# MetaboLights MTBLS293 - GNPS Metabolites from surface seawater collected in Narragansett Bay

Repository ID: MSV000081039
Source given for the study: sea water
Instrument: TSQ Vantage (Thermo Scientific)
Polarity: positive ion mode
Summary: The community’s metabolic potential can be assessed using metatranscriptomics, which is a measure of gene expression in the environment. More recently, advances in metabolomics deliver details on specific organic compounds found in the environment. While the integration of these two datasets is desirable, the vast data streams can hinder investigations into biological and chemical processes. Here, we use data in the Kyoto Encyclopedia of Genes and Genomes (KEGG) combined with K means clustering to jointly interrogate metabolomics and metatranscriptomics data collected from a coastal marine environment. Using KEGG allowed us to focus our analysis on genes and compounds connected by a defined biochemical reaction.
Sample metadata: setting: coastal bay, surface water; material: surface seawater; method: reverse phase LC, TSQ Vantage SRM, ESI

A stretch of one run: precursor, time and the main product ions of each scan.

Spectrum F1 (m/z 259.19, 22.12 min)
128.96[35]
137.06[6]
146.96[64]
163.27[4]
164.97[6]
189.22[9]
191.04[4]
199.09[4]
203.04[7]
212.94[10]
217.74[12]
227.02[7]
230.73[7]
235.67[9]
240.23[11]
241.03[100]
245.09[6]
259.28[8]

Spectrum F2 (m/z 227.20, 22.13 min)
78.99[13]
80.83[26]
92.94[18]
94.95[61]
109.04[100]
112.80[14]
121.01[12]
135.14[40]
149.12[29]
159.03[21]
177.13[12]
183.19[11]
185.76[14]
190.96[29]
206.49[12]
209.12[97]
215.53[27]
227.15[43]

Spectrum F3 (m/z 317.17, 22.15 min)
118.86[10]
193.06[10]
209.41[10]
216.75[8]
227.39[13]
228.95[15]
235.19[30]
253.31[12]
271.27[21]
273.24[26]
275.22[9]
281.40[33]
285.38[30]
287.14[9]
288.86[14]
299.20[100]
304.52[11]
317.23[80]

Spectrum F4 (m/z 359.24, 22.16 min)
129.26[2]
174.05[3]
209.79[5]
216.18[2]
247.31[3]
267.01[2]
278.13[2]
301.10[3]
314.84[4]
317.83[15]
319.08[6]
320.84[4]
340.43[10]
341.24[19]
342.05[3]
342.83[3]
347.12[3]
359.27[100]

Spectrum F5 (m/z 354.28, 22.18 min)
102.97[9]
104.04[7]
174.90[16]
175.65[9]
271.40[3]
284.09[6]
299.16[30]
300.04[20]
309.41[9]
313.30[9]
314.16[11]
319.23[10]
320.25[3]
337.35[22]
340.15[100]
341.19[22]
343.66[3]
354.38[4]

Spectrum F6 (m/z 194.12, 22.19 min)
57.93[11]
99.86[5]
135.00[48]
150.06[6]
152.03[5]
152.93[100]
159.06[5]
165.98[49]
179.14[8]
181.28[3]
194.17[33]

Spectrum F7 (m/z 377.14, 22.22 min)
182.18[18]
201.10[16]
213.21[44]
215.18[15]
223.09[19]
226.13[28]
249.17[15]
262.32[22]
264.67[31]
293.17[20]
294.02[58]
330.64[15]
331.37[53]
335.90[16]
340.19[21]
359.16[100]
360.32[23]
377.34[58]

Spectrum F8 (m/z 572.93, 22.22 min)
316.85[45]
318.05[25]
318.91[100]
345.14[3]
386.03[8]
418.66[4]
472.97[6]
526.85[5]
527.38[5]
554.38[12]
554.97[18]
555.50[5]

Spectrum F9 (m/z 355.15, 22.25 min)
176.07[3]
284.17[4]
285.00[4]
299.11[47]
300.16[28]
301.18[4]
312.99[4]
314.56[4]
337.73[4]
340.16[100]
341.08[85]
342.18[9]
355.14[31]

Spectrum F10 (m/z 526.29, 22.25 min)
208.22[4]
216.34[6]
254.28[5]
274.99[6]
293.23[23]
338.34[12]
359.11[36]
378.04[5]
385.27[47]
409.86[4]
443.30[22]
444.21[6]
465.39[18]
468.42[22]
473.30[11]
488.05[15]
490.83[12]
508.12[100]

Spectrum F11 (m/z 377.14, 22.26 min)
197.13[7]
210.22[9]
216.59[17]
266.06[21]
273.12[14]
276.15[11]
288.91[32]
293.40[10]
297.43[11]
306.47[11]
320.71[7]
328.32[15]
336.50[9]
337.12[7]
345.24[8]
359.38[12]
361.05[100]
377.23[36]

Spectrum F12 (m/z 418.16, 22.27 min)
158.91[23]
230.16[13]
239.04[9]
296.64[11]
308.35[11]
316.82[13]
333.28[12]
338.06[16]
365.33[32]
372.22[50]
372.98[20]
374.48[10]
375.07[9]
376.41[12]
383.44[10]
399.29[100]
400.12[79]
418.41[23]

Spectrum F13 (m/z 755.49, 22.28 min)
263.03[6]
267.13[14]
272.99[26]
351.36[14]
381.28[13]
422.03[8]
539.45[41]
547.39[46]
560.98[24]
639.57[19]
663.49[42]
683.33[5]
701.46[38]
709.09[32]
726.77[37]
737.38[100]

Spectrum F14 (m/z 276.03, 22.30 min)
133.25[7]
158.60[7]
168.97[9]
169.94[60]
183.09[6]
189.13[8]
191.11[8]
197.31[7]
219.42[12]
231.53[12]
233.17[10]
234.88[100]
246.59[5]
255.41[6]
257.19[18]
257.94[7]
258.45[6]
276.16[46]

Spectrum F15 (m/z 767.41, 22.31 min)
221.29[5]
247.44[7]
365.48[13]
377.27[100]
413.35[11]
517.29[5]
607.53[9]
609.25[7]
677.34[7]
767.37[39]

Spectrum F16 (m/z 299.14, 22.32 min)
125.11[11]
174.94[100]
185.00[3]
189.07[7]
257.93[8]
262.69[4]
271.16[10]
281.21[14]
284.08[9]
298.85[8]

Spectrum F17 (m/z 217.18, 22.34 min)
65.92[9]
72.83[12]
104.95[8]
111.24[9]
123.09[8]
139.18[8]
145.03[10]
154.97[34]
156.97[41]
171.03[8]
173.12[19]
174.98[37]
175.97[62]
185.08[44]
199.01[39]
200.03[13]
205.09[8]
217.11[100]

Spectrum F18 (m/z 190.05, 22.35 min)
58.42[2]
96.54[2]
107.23[19]
122.19[5]
132.98[15]
134.03[15]
135.03[7]
144.03[3]
144.90[12]
147.97[18]
148.88[75]
150.16[9]
162.22[18]
167.00[7]
172.30[4]
177.87[11]
178.43[15]
190.18[100]

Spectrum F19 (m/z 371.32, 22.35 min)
110.90[12]
129.05[47]
146.96[100]
167.24[12]
219.94[18]
234.83[10]
240.30[9]
241.10[29]
258.99[84]
285.25[9]
326.28[23]
327.00[10]
328.02[15]
329.35[17]
335.39[12]
336.12[11]
353.15[65]
371.20[71]

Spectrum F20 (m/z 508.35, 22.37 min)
296.51[25]
311.24[12]
328.78[13]
329.31[100]
378.02[18]
410.20[12]
459.35[45]
463.28[6]
472.61[7]
489.87[5]
490.40[63]
491.21[15]
491.77[21]

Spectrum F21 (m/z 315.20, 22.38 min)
119.28[5]
129.15[7]
149.18[5]
187.08[100]
188.08[5]
232.79[12]
241.11[22]
251.07[5]
261.01[11]
268.96[14]
270.17[10]
279.25[9]
284.28[13]
287.17[7]
296.87[79]
297.40[28]
300.24[4]
315.31[47]

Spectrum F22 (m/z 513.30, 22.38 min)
203.05[65]
259.03[27]
269.01[18]
323.78[87]
351.45[26]
360.28[19]
393.38[40]
396.99[22]
401.78[19]
408.17[15]
431.26[52]
453.15[29]
467.11[22]
486.35[35]
494.53[34]
495.32[43]
504.40[27]
513.32[100]

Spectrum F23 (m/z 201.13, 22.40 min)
67.01[12]
94.90[33]
118.99[45]
130.05[5]
145.04[4]
157.23[6]
159.05[41]
160.01[6]
169.03[5]
171.11[17]
173.09[100]
180.37[6]
183.00[27]
186.08[10]
201.00[18]

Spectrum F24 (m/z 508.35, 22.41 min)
177.24[12]
253.23[20]
277.26[25]
311.34[12]
330.07[100]
330.72[22]
393.02[21]
394.19[21]
410.73[20]
422.47[26]
424.09[16]
428.37[12]
449.30[12]
451.57[14]
470.84[15]
473.13[19]
491.05[100]
491.94[27]

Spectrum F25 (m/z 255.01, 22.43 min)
81.05[4]
87.91[100]
100.06[3]
130.16[5]
170.16[4]
171.07[7]
199.13[4]
205.13[4]
209.13[6]
211.25[6]
212.13[8]
213.16[14]
214.02[6]
225.32[7]
233.99[5]
236.10[4]
237.19[30]
255.16[8]

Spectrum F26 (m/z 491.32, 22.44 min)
181.98[32]
269.21[7]
318.25[33]
357.29[13]
409.20[6]
410.26[48]
411.58[22]
414.07[19]
415.07[17]
419.28[9]
431.97[8]
445.25[3]
450.83[22]
453.53[100]
457.11[14]
474.91[63]

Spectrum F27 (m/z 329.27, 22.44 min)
118.83[8]
151.10[6]
171.31[4]
201.02[11]
217.31[5]
219.33[35]
225.23[5]
237.13[57]
247.95[10]
249.00[75]
250.05[13]
255.16[46]
265.51[6]
287.96[19]
293.23[4]
311.14[100]
316.97[10]
329.38[13]

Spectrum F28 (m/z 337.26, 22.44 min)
103.04[4]
207.19[3]
213.30[6]
227.08[5]
250.93[5]
259.31[10]
265.13[6]
279.32[9]
295.08[14]
302.03[3]
305.33[5]
313.62[26]
319.21[100]
320.27[19]
337.31[20]

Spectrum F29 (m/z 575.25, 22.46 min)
217.99[6]
257.05[7]
318.02[7]
319.10[39]
320.01[12]
321.05[48]
331.38[10]
349.39[18]
387.23[6]
409.06[15]
465.16[6]
494.49[6]
497.46[10]
517.05[14]
528.80[16]
529.31[55]
546.70[8]
557.04[100]

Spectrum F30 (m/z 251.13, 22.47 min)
105.07[3]
121.13[3]
139.01[3]
148.93[3]
169.07[3]
175.10[4]
176.94[100]
195.11[23]
204.91[56]
215.29[5]
223.24[10]
233.18[23]
251.11[38]
